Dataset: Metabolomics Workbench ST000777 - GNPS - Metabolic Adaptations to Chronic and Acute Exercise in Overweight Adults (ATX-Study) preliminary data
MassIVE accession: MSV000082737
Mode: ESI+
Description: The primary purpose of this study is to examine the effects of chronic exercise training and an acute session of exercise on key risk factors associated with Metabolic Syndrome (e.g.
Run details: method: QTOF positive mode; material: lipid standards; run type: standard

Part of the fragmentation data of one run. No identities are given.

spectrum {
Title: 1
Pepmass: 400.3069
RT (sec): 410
MZ;Intensity
88.1135;35
133.0824;10
177.1126;12
271.1569;85
339.9695;17
355.2031;4
383.2366;9
383.2804;100
400.3044;35
}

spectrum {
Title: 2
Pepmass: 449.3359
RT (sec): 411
MZ;Intensity
59.0635;37
449.3376;100
}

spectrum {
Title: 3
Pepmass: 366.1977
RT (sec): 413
MZ;Intensity
88.1159;21
100.1140;11
173.0522;2
201.0399;13
279.0941;100
366.1932;19
}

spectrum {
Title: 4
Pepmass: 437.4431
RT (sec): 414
MZ;Intensity
59.0665;6
84.0831;5
88.1133;44
149.0179;7
149.0260;12
150.0253;21
256.9642;55
316.9902;17
350.2302;5
354.2027;15
377.1983;47
391.2870;5
392.2939;100
}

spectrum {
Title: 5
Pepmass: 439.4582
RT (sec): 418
MZ;Intensity
59.0663;51
88.1142;100
102.1307;11
}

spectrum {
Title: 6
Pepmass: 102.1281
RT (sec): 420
MZ;Intensity
58.0697;1
60.0470;22
60.0841;23
74.0960;2
102.1299;100
}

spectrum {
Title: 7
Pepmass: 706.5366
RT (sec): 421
MZ;Intensity
565.5247;100
646.4340;4
653.5111;3
706.5365;68
}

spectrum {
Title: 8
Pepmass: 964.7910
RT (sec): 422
MZ;Intensity
413.2678;17
574.5183;100
964.7969;46
}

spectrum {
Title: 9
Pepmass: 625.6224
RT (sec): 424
MZ;Intensity
74.0969;10
264.2677;23
282.2867;7
534.5267;75
552.5279;35
608.3901;30
625.6275;100
}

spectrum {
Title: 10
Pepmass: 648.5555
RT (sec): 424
MZ;Intensity
88.1143;25
89.0626;5
648.5585;100
}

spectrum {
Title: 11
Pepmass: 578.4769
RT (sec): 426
MZ;Intensity
264.2687;4
291.1654;8
477.3947;89
561.4399;100
578.4780;12
}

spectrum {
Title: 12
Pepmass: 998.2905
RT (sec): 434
MZ;Intensity
223.0630;1
266.9959;3
281.0507;6
297.0826;1
341.0182;8
355.0700;20
371.1018;18
415.0361;1
429.0881;16
445.1183;12
503.1084;6
519.1422;2
963.2557;10
998.2916;100
}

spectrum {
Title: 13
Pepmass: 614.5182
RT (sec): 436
MZ;Intensity
100.1135;47
252.9777;9
281.0240;3
614.5236;100
}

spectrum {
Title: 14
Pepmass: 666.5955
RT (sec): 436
MZ;Intensity
88.1115;100
184.0743;24
631.5469;45
}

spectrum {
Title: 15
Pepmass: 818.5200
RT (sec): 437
MZ;Intensity
445.2104;5
715.4550;19
758.5021;100
}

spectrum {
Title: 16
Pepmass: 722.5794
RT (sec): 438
MZ;Intensity
579.5346;11
580.5381;21
581.5430;100
}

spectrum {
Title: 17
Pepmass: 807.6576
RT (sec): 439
MZ;Intensity
296.3071;4
327.2939;2
579.5325;100
580.5464;6
720.5610;80
762.6121;5
807.6618;52
}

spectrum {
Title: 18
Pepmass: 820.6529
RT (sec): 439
MZ;Intensity
184.0727;15
762.6024;100
820.6536;24
}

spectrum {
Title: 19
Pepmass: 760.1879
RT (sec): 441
MZ;Intensity
184.0769;35
355.0699;15
492.3487;26
493.3498;18
579.5332;100
624.4420;30
625.4176;40
739.0477;32
}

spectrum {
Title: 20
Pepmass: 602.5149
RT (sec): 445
MZ;Intensity
88.1125;37
89.0627;1
134.0869;4
212.1196;19
417.2596;8
537.2558;9
555.2766;8
602.5079;100
}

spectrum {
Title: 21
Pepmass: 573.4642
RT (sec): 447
MZ;Intensity
59.0629;13
415.2603;4
573.4701;100
}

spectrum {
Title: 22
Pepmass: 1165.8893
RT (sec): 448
MZ;Intensity
601.5237;9
602.5063;2
725.5084;15
776.6367;2
784.5346;2
784.5887;92
785.5842;52
1165.8853;100
}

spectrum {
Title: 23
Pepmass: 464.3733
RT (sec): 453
MZ;Intensity
73.0468;3
74.0983;22
88.1130;3
102.1256;5
171.1337;4
207.0326;12
223.0612;4
299.9268;5
341.0096;5
343.0059;13
343.0233;11
431.0858;23
447.1073;23
464.3708;100
}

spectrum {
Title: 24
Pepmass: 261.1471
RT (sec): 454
MZ;Intensity
98.9735;60
140.9900;100
}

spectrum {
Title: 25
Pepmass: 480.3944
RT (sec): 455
MZ;Intensity
88.1123;70
89.1153;47
90.1203;3
281.0588;5
344.9595;3
372.9635;5
480.3880;100
}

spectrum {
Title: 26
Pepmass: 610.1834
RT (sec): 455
MZ;Intensity
73.0503;1
207.0335;1
221.0838;9
250.9719;1
266.9966;8
281.0508;13
281.0721;1
341.0176;1
355.0708;42
371.1016;2
400.9748;2
400.9949;3
415.0491;3
610.1869;100
}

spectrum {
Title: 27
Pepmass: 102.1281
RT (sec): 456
MZ;Intensity
58.0689;2
60.0477;23
60.0844;24
74.0970;1
102.1300;100
}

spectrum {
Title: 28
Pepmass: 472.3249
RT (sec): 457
MZ;Intensity
165.0857;4
209.1187;3
315.1782;12
315.1873;18
413.2676;4
427.3138;6
472.3266;100
}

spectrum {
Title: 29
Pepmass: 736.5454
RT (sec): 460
MZ;Intensity
74.0986;7
611.2637;2
701.5706;7
736.5482;100
}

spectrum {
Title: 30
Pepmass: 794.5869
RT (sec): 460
MZ;Intensity
132.1337;4
132.1445;31
609.5742;17
699.2743;32
711.3148;19
794.5894;100
}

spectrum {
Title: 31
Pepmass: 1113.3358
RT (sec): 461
MZ;Intensity
59.0592;5
59.0625;12
1113.3506;100
}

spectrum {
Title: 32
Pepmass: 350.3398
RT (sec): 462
MZ;Intensity
88.1168;1
98.9821;4
100.1143;2
113.0601;3
176.9897;12
186.0798;3
255.0032;7
278.8937;10
297.9095;9
350.3379;100
}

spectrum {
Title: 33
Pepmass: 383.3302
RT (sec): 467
MZ;Intensity
88.1121;5
247.2422;3
256.9543;12
262.9779;5
271.1544;5
322.9934;16
366.1599;5
383.3305;100
}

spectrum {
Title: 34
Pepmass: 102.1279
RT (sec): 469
MZ;Intensity
57.0731;1
58.0684;2
60.0473;29
60.0838;27
74.0976;1
102.1295;100
}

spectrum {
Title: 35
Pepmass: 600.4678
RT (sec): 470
MZ;Intensity
133.0882;5
355.2953;6
383.3142;7
415.2598;10
439.3815;9
600.4669;100
}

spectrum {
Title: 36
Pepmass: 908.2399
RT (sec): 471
MZ;Intensity
223.0599;2
266.9987;3
281.0530;6
341.0191;9
355.0727;23
371.0987;15
429.0851;12
445.1041;2
445.1383;2
908.2383;100
}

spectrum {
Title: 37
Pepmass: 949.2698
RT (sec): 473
MZ;Intensity
59.0616;9
889.4205;8
889.4636;5
913.3928;5
919.0643;8
949.2573;100
}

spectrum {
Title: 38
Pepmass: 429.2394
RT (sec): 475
MZ;Intensity
88.1089;2
272.1559;36
429.2418;100
}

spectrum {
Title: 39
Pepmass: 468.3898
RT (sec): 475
MZ;Intensity
89.0601;1
283.1752;19
283.1870;8
407.8720;3
451.3604;15
468.3905;100
}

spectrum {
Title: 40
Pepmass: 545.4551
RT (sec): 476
MZ;Intensity
167.9907;11
359.1767;16
365.1544;82
545.4568;100
}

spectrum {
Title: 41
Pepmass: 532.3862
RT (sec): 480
MZ;Intensity
88.1163;3
115.0223;4
143.0180;7
277.2141;6
329.2154;26
515.3508;21
515.4117;100
532.3897;79
}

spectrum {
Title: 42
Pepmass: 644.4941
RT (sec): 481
MZ;Intensity
133.0855;4
177.1157;4
459.2756;19
459.3033;14
644.4947;100
}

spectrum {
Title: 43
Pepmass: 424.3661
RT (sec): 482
MZ;Intensity
88.1141;13
89.0613;4
133.0917;12
214.9976;6
215.9848;6
223.0696;4
239.1513;64
259.9723;28
303.9632;7
320.0358;10
323.2176;13
407.3272;16
407.3434;17
424.3627;100
}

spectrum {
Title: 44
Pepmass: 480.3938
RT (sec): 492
MZ;Intensity
88.1124;50
89.1166;19
90.1234;2
223.0582;4
281.0493;4
372.9634;3
373.0997;6
420.2054;7
463.2260;4
480.3951;100
}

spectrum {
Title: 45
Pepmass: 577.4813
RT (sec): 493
MZ;Intensity
57.0756;1
88.1128;2
149.0987;3
191.1164;5
275.1656;1
278.2224;1
292.0023;2
413.2648;19
448.2640;3
461.4014;4
517.4553;10
517.4777;4
560.3667;5
577.4757;100
}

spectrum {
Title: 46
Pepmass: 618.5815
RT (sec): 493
MZ;Intensity
88.0792;29
88.1117;100
228.2697;41
455.3148;23
618.5798;47
}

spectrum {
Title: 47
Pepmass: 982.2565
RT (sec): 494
MZ;Intensity
266.9996;3
281.0512;8
341.0201;4
355.0727;18
371.1023;16
373.0725;1
429.0815;14
429.1214;4
445.1086;17
519.1371;3
982.2610;100
}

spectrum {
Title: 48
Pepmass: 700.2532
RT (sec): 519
MZ;Intensity
207.0322;7
221.0847;15
281.0483;5
295.1056;5
296.1000;5
297.0985;4
369.1362;11
371.1249;5
579.5416;9
580.5443;9
601.5149;16
602.5247;7
683.2242;5
700.2531;100
}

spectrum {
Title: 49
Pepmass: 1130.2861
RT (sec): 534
MZ;Intensity
266.9984;2
281.0500;3
297.0822;1
341.0187;5
355.0699;13
371.1010;16
415.0403;1
429.0871;9
445.1198;11
503.1045;2
519.1371;2
1130.2963;100
}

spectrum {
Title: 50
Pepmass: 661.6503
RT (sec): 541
MZ;Intensity
346.3362;9
360.3515;7
626.6115;100
644.6190;3
661.6522;13
}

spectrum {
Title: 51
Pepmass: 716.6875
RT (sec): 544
MZ;Intensity
59.0628;9
88.1132;1
445.2003;13
446.2053;12
609.2646;7
716.6895;100
}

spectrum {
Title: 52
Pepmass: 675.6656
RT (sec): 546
MZ;Intensity
360.3528;21
640.6292;100
658.6414;3
675.6653;13
}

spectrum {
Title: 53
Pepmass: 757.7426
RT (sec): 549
MZ;Intensity
83.0867;2
100.1131;23
337.2414;16
338.2457;13
397.2914;2
398.3051;2
634.5553;1
637.5604;1
696.5720;1
696.5944;2
697.5888;38
757.7451;100
}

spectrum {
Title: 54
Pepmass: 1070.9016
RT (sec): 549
MZ;Intensity
413.2661;94
663.4508;3
680.6212;100
1070.9049;99
}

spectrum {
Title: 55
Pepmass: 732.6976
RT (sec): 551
MZ;Intensity
74.0982;2
88.1126;11
133.0866;3
177.1144;3
337.2463;3
337.2591;2
547.3262;8
641.6304;1
696.5748;10
696.5989;2
715.5210;5
732.7015;100
}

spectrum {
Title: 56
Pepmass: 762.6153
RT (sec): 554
MZ;Intensity
184.0723;15
680.6205;57
702.5952;3
762.6044;100
}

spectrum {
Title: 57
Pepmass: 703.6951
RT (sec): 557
MZ;Intensity
184.0718;7
703.6942;100
}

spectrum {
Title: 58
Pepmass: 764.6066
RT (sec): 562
MZ;Intensity
102.1280;9
184.0726;3
253.2572;2
579.5397;100
728.5067;3
762.1591;2
764.5955;27
}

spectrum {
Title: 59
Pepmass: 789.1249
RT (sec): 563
MZ;Intensity
484.6584;60
485.6643;15
485.6884;10
486.6625;4
611.8600;7
612.8870;13
613.8937;2
789.1272;100
}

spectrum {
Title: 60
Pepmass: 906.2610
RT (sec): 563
MZ;Intensity
207.0277;3
221.0885;1
281.0492;2
281.0641;2
295.1061;2
341.0161;3
355.0704;17
429.0683;1
429.0951;13
503.1068;2
889.2084;4
906.2573;100
}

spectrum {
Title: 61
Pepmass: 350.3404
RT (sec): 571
MZ;Intensity
88.1137;6
98.9853;2
112.0733;2
113.0601;3
176.9902;1
267.1401;1
278.8980;1
296.9172;1
297.9237;5
315.9359;5
332.9573;2
332.9995;6
333.2098;2
350.3449;100
}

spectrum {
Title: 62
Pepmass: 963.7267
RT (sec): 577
MZ;Intensity
249.1748;1
291.2315;14
347.2560;4
655.4833;14
903.4759;1
903.5734;1
903.6095;1
963.7278;100
}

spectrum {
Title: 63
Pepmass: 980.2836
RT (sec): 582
MZ;Intensity
147.0643;1
207.0306;1
221.0813;3
281.0515;7
295.0999;1
341.0197;4
355.0705;7
415.0305;1
429.0883;12
503.1089;7
655.4883;2
944.8004;2
963.7311;14
980.2797;100
}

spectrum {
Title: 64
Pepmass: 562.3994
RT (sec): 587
MZ;Intensity
88.1134;27
102.1260;1
137.0522;3
225.0145;4
310.0048;5
413.2834;2
482.3940;14
502.0256;6
544.8959;4
545.1463;4
562.4019;100
}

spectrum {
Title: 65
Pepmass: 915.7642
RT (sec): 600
MZ;Intensity
281.0515;5
341.0248;1
355.0739;19
356.0740;5
371.1060;14
429.0875;18
445.1155;8
915.7695;100
}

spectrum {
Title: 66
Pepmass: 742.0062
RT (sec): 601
MZ;Intensity
576.8380;1
577.8524;30
659.9312;12
742.0087;100
}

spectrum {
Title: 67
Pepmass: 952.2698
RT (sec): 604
MZ;Intensity
223.0635;5
266.9988;5
281.0481;18
297.0818;5
341.0202;17
355.0715;47
371.1027;43
415.0345;4
429.0889;21
445.1229;21
503.1113;9
845.5547;5
892.4511;4
952.2786;100
}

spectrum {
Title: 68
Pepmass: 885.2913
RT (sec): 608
MZ;Intensity
579.8238;2
580.8294;38
581.8352;21
582.8354;1
611.8748;1
612.8862;21
613.8905;9
614.9061;1
885.2910;100
}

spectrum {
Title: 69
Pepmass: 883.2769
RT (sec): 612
MZ;Intensity
577.8143;1
577.8262;1
578.8174;20
579.8237;18
580.8340;11
581.8358;6
582.8412;2
609.8687;1
610.8698;11
611.8815;10
612.8877;5
613.8995;3
614.8959;1
883.2773;100
}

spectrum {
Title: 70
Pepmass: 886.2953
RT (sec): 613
MZ;Intensity
580.8295;5
581.8365;42
582.8384;4
612.8801;2
613.8909;22
614.9024;2
886.2960;100
}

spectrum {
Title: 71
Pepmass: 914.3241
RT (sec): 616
MZ;Intensity
608.8552;4
609.8658;25
610.8724;16
611.8800;9
612.8844;6
613.8917;9
914.3253;100
}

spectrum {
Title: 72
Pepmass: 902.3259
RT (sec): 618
MZ;Intensity
596.8567;5
597.8636;66
598.8667;5
612.8852;3
613.8912;34
614.8945;2
902.3240;100
}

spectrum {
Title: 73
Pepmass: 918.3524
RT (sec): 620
MZ;Intensity
612.8857;11
613.8922;100
614.8961;10
918.3516;96
}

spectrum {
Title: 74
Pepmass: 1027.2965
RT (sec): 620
MZ;Intensity
281.0518;10
283.0462;9
355.0675;9
356.0652;7
371.0970;13
371.1118;5
429.0884;10
445.1193;17
447.1229;10
613.8718;8
613.9008;9
921.2801;10
1009.1096;8
1027.2939;100
}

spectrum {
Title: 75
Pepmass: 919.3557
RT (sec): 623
MZ;Intensity
612.8863;4
613.8922;54
614.8959;87
615.8992;5
919.3552;100
}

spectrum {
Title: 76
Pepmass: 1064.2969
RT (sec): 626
MZ;Intensity
267.0073;5
341.0202;16
355.0677;21
371.1033;13
446.1226;7
918.2798;6
919.2820;7
919.3099;10
921.3035;50
922.2922;30
922.3229;7
1004.2300;32
1004.3091;16
1064.3036;100
}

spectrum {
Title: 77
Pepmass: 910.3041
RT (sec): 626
MZ;Intensity
604.8398;2
605.8406;16
606.8491;20
607.8508;17
608.8585;13
609.8648;14
610.8758;12
611.8761;7
612.8881;5
613.8976;1
614.8682;1
910.3015;100
}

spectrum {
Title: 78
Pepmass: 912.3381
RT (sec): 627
MZ;Intensity
606.8380;5
606.8592;4
607.8555;73
608.8606;100
609.8654;77
610.8737;50
611.8802;39
612.8874;22
613.8902;11
614.8889;2
}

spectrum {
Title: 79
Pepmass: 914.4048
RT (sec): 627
MZ;Intensity
608.8607;9
609.8672;90
610.8743;100
611.8808;74
612.8854;45
613.8931;16
614.8940;2
}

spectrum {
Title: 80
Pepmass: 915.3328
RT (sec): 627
MZ;Intensity
609.8654;5
610.8732;37
611.8804;48
612.8858;31
613.8914;11
614.9006;2
915.3328;100
}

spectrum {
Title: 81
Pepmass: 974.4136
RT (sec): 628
MZ;Intensity
74.0977;6
974.4131;100
}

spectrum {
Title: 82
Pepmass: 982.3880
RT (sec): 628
MZ;Intensity
88.1131;15
503.1123;20
922.2523;26
922.2875;6
922.3304;6
923.3015;3
924.2766;15
924.3057;52
924.3290;3
982.3853;100
}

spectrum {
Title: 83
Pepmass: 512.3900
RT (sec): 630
MZ;Intensity
88.1132;27
89.0617;9
102.1312;15
133.0860;20
177.1126;5
327.2000;100
327.2222;6
424.9747;8
429.3285;10
452.0298;8
452.0999;24
470.2339;11
495.3761;18
495.3975;8
}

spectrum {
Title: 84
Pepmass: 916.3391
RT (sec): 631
MZ;Intensity
610.8705;5
611.8808;35
612.8871;35
613.8920;13
614.8975;1
916.3415;100
}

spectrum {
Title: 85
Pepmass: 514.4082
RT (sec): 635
MZ;Intensity
88.1137;43
289.9886;3
413.2644;39
429.1948;10
514.4051;100
}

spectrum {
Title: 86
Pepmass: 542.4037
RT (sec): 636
MZ;Intensity
88.1113;23
225.0102;33
235.0349;10
241.0029;8
253.0341;21
374.9835;6
397.1800;10
465.3003;14
507.3229;20
507.3344;7
507.3505;34
525.3311;4
525.3553;19
542.4040;100
}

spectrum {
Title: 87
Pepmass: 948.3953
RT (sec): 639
MZ;Intensity
610.8724;1
611.8813;11
612.8854;11
613.8895;4
614.8959;1
642.9300;2
643.9359;22
644.9438;19
645.9532;7
646.9570;1
948.3931;100
}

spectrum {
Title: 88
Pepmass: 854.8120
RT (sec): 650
MZ;Intensity
566.5142;3
579.5345;5
580.5522;7
581.5528;6
584.5440;6
854.8022;100
}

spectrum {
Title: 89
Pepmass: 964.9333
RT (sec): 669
MZ;Intensity
88.1125;13
291.2273;8
656.4871;39
964.9255;100
}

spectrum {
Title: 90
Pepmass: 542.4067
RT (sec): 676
MZ;Intensity
88.1123;14
196.9731;2
222.9894;9
225.0053;16
235.0282;5
253.0402;2
477.2906;1
482.2339;1
507.3362;48
542.4031;100
}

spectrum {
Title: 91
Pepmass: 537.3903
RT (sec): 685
MZ;Intensity
147.0619;2
281.0494;8
282.0516;11
327.9644;2
416.0267;2
416.0443;2
459.1857;1
477.2102;2
504.1032;6
520.1306;5
537.3957;100
}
